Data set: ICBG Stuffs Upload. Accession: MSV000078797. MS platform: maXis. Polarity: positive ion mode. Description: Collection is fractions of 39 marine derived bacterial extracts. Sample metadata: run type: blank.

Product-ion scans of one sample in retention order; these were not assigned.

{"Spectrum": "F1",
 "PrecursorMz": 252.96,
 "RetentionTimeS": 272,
 "mz": [62.32, 118.94, 123.39, 127.94, 138.96, 167.92, 185.91, 198.92, 199.94, 200.92, 208.93, 213.43, 216.94, 234.94],
 "relInt": [38, 40, 44, 50, 36, 38, 39, 35, 59, 43, 35, 48, 54, 100]}

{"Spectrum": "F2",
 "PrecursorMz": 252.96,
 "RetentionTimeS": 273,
 "mz": [73.41, 162.97, 176.89, 177.40, 178.53, 180.92, 198.93, 216.93, 233.93, 234.95, 234.98, 235.95, 236.94, 252.96],
 "relInt": [23, 24, 30, 25, 22, 29, 100, 85, 22, 91, 31, 24, 21, 38]}

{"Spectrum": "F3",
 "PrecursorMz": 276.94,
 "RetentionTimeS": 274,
 "mz": [70.29, 116.93, 160.93, 162.94, 198.93, 205.04, 212.92, 216.94, 217.93, 218.95, 228.92, 234.95, 253.96, 260.89],
 "relInt": [42, 47, 39, 59, 100, 46, 41, 62, 39, 40, 40, 76, 40, 47]}

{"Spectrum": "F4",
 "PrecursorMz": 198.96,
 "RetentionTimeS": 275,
 "mz": [87.73, 98.03, 103.89, 120.94, 122.95, 131.97, 134.94, 138.95, 139.96, 140.96, 156.96, 158.97, 167.00, 174.97],
 "relInt": [20, 20, 24, 34, 36, 21, 39, 57, 20, 41, 45, 29, 21, 100]}

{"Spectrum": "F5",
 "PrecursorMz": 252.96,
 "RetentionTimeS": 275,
 "mz": [55.04, 86.89, 115.98, 156.98, 180.92, 185.91, 198.93, 200.93, 208.93, 216.94, 217.44, 217.94, 234.95, 252.96],
 "relInt": [25, 25, 25, 28, 31, 29, 44, 27, 30, 100, 34, 31, 53, 31]}

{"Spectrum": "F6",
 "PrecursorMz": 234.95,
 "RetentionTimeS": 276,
 "mz": [104.96, 118.92, 127.00, 132.06, 138.98, 158.52, 170.92, 173.94, 194.91, 198.93, 200.42, 200.97, 214.96, 234.95],
 "relInt": [36, 39, 44, 37, 35, 39, 42, 35, 37, 100, 40, 48, 37, 95]}

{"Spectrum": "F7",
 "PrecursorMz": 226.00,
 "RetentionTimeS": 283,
 "mz": [76.70, 98.97, 103.66, 120.96, 122.97, 134.94, 138.97, 157.97, 158.99, 166.97, 174.98, 176.98, 183.96, 184.96],
 "relInt": [54, 46, 62, 72, 37, 41, 100, 43, 46, 47, 79, 43, 45, 37]}

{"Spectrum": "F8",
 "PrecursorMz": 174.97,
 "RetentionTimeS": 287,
 "mz": [102.48, 106.90, 106.96, 120.94, 120.96, 132.00, 135.96, 138.95, 142.98, 156.96, 158.94, 158.97, 160.93, 174.97],
 "relInt": [33, 38, 39, 77, 39, 32, 36, 61, 55, 52, 34, 51, 33, 100]}

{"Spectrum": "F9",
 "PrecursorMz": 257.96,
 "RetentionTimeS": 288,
 "mz": [116.95, 124.11, 186.93, 198.93, 200.93, 207.90, 211.39, 216.93, 217.07, 218.94, 220.93, 234.94, 234.95, 252.94],
 "relInt": [33, 37, 37, 35, 46, 35, 33, 100, 40, 43, 36, 43, 50, 59]}

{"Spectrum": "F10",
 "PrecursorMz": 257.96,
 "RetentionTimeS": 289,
 "mz": [64.73, 113.05, 123.11, 173.14, 182.92, 198.92, 200.92, 210.92, 216.93, 217.92, 228.04, 231.53, 236.95, 254.99],
 "relInt": [22, 31, 26, 29, 28, 100, 26, 24, 44, 23, 35, 32, 37, 38]}

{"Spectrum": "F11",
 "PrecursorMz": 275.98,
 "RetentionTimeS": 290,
 "mz": [76.36, 99.83, 140.99, 170.92, 171.92, 180.92, 183.91, 198.93, 198.95, 216.94, 225.46, 234.95, 235.96, 252.97],
 "relInt": [21, 22, 28, 20, 26, 49, 27, 44, 33, 34, 28, 100, 38, 22]}

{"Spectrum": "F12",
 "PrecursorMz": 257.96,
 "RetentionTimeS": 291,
 "mz": [57.97, 105.04, 124.98, 140.92, 149.14, 163.96, 173.93, 196.94, 198.93, 200.93, 220.93, 234.93, 234.95, 236.95],
 "relInt": [48, 51, 59, 47, 47, 52, 47, 66, 62, 52, 69, 49, 100, 53]}

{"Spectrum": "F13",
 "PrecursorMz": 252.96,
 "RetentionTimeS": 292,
 "mz": [86.37, 96.40, 106.39, 141.95, 168.92, 186.93, 198.93, 199.92, 216.94, 221.92, 223.43, 232.75, 234.93, 234.95],
 "relInt": [29, 32, 31, 31, 30, 29, 98, 30, 100, 34, 37, 35, 37, 99]}

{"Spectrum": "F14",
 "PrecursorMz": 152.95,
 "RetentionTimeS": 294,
 "mz": [115.62, 116.93, 134.94, 152.95],
 "relInt": [12, 44, 44, 100]}

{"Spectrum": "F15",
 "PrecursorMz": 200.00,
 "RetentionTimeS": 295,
 "mz": [72.52, 77.88, 120.96, 122.95, 138.95, 140.98, 152.95, 156.96, 157.97, 158.97, 160.99, 174.97, 176.80, 177.97],
 "relInt": [36, 39, 41, 30, 43, 30, 30, 100, 31, 49, 30, 88, 32, 31]}

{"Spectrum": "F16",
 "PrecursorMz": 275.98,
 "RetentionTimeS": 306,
 "mz": [116.91, 128.94, 134.94, 134.96, 165.90, 185.20, 186.92, 194.91, 198.93, 208.96, 210.93, 216.94, 234.95, 262.42],
 "relInt": [24, 27, 24, 22, 28, 31, 25, 26, 44, 23, 23, 100, 61, 32]}

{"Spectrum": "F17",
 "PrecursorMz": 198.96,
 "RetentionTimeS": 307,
 "mz": [64.29, 77.36, 120.95, 122.95, 126.94, 136.35, 138.96, 140.96, 143.34, 156.97, 158.97, 159.62, 174.97, 176.98],
 "relInt": [28, 25, 67, 33, 25, 24, 83, 73, 25, 97, 42, 25, 100, 39]}

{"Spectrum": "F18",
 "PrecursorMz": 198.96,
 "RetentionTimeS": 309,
 "mz": [49.62, 95.42, 120.95, 122.95, 138.96, 139.96, 140.96, 156.97, 158.97, 170.92, 174.97, 176.00, 176.98, 192.98],
 "relInt": [27, 28, 35, 83, 47, 23, 26, 100, 67, 23, 95, 21, 72, 23]}

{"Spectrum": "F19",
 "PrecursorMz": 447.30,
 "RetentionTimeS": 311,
 "mz": [104.81, 181.06, 185.17, 233.42, 258.90, 289.98, 293.40, 333.30, 354.24, 366.87, 412.85, 420.87, 429.30, 447.29],
 "relInt": [57, 34, 37, 33, 34, 39, 47, 43, 35, 40, 39, 41, 46, 100]}

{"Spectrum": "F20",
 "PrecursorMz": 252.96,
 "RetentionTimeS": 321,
 "mz": [97.80, 124.99, 130.20, 156.97, 161.91, 166.98, 186.40, 216.93, 217.93, 234.78, 234.95, 235.95, 239.93, 252.95],
 "relInt": [29, 21, 21, 21, 21, 22, 22, 34, 22, 23, 100, 33, 22, 21]}

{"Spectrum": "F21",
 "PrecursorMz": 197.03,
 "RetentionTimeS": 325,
 "mz": [56.13, 73.25, 93.08, 102.41, 122.95, 128.04, 134.94, 138.95, 140.94, 156.96, 157.95, 169.10, 174.97, 175.98],
 "relInt": [33, 35, 29, 28, 33, 41, 29, 100, 28, 54, 58, 28, 51, 32]}

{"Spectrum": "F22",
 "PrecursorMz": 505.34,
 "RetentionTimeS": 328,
 "mz": [165.40, 175.95, 240.96, 254.38, 292.91, 299.84, 302.87, 329.88, 366.35, 406.00, 413.86, 427.45, 488.26, 505.33],
 "relInt": [23, 22, 26, 22, 27, 28, 25, 26, 25, 26, 28, 25, 25, 100]}

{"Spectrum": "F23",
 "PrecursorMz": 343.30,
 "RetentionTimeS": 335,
 "mz": [95.09, 105.03, 106.08, 109.10, 123.04, 124.85, 186.98, 195.36, 199.45, 240.23, 259.90, 271.59, 290.90, 296.88],
 "relInt": [32, 19, 16, 13, 17, 18, 13, 18, 16, 100, 16, 15, 15, 16]}

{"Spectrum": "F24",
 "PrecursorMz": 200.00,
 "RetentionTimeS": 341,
 "mz": [58.30, 78.98, 91.92, 121.96, 122.95, 123.95, 127.95, 138.95, 142.95, 151.95, 156.96, 158.97, 174.98, 176.99],
 "relInt": [23, 22, 23, 27, 100, 29, 23, 58, 32, 32, 85, 54, 27, 30]}

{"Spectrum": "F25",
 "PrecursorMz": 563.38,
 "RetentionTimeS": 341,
 "mz": [124.94, 271.88, 349.50, 358.83, 380.85, 388.85, 404.55, 431.25, 462.73, 468.78, 474.35, 544.76, 563.38, 563.44],
 "relInt": [24, 35, 27, 24, 37, 29, 29, 26, 31, 32, 27, 27, 100, 35]}

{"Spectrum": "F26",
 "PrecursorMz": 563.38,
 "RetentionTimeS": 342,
 "mz": [115.96, 149.38, 187.00, 231.10, 249.14, 257.09, 268.87, 403.09, 437.92, 445.82, 485.43, 508.58, 516.68, 563.38],
 "relInt": [29, 22, 22, 30, 23, 25, 20, 24, 26, 25, 20, 25, 27, 100]}

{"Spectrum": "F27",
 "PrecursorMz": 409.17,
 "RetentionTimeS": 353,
 "mz": [70.34, 85.65, 105.07, 121.06, 124.99, 144.99, 145.45, 153.03, 233.78, 273.89, 300.90, 320.88, 352.87, 409.16],
 "relInt": [7, 7, 13, 8, 7, 7, 8, 8, 8, 7, 7, 7, 9, 100]}

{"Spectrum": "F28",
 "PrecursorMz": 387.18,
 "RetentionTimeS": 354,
 "mz": [69.61, 76.87, 77.25, 85.39, 91.05, 100.37, 103.05, 105.07, 106.08, 119.05, 121.06, 129.05, 255.13, 274.92],
 "relInt": [8, 7, 9, 11, 8, 10, 24, 100, 10, 9, 9, 9, 9, 8]}

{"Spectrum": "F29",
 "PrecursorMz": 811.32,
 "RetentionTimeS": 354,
 "mz": [106.45, 191.08, 231.31, 324.08, 361.37, 365.58, 378.14, 425.14, 425.20, 425.89, 426.14, 426.20, 427.14, 617.77],
 "relInt": [3, 3, 3, 3, 3, 3, 3, 100, 8, 4, 19, 5, 12, 3]}

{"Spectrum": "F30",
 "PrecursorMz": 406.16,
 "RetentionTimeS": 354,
 "mz": [105.07, 121.06, 129.04, 146.94, 166.04, 203.46, 211.12, 218.89, 264.42, 264.96, 290.11, 312.50, 337.84, 382.91],
 "relInt": [100, 70, 68, 91, 84, 86, 70, 68, 74, 77, 74, 77, 67, 72]}
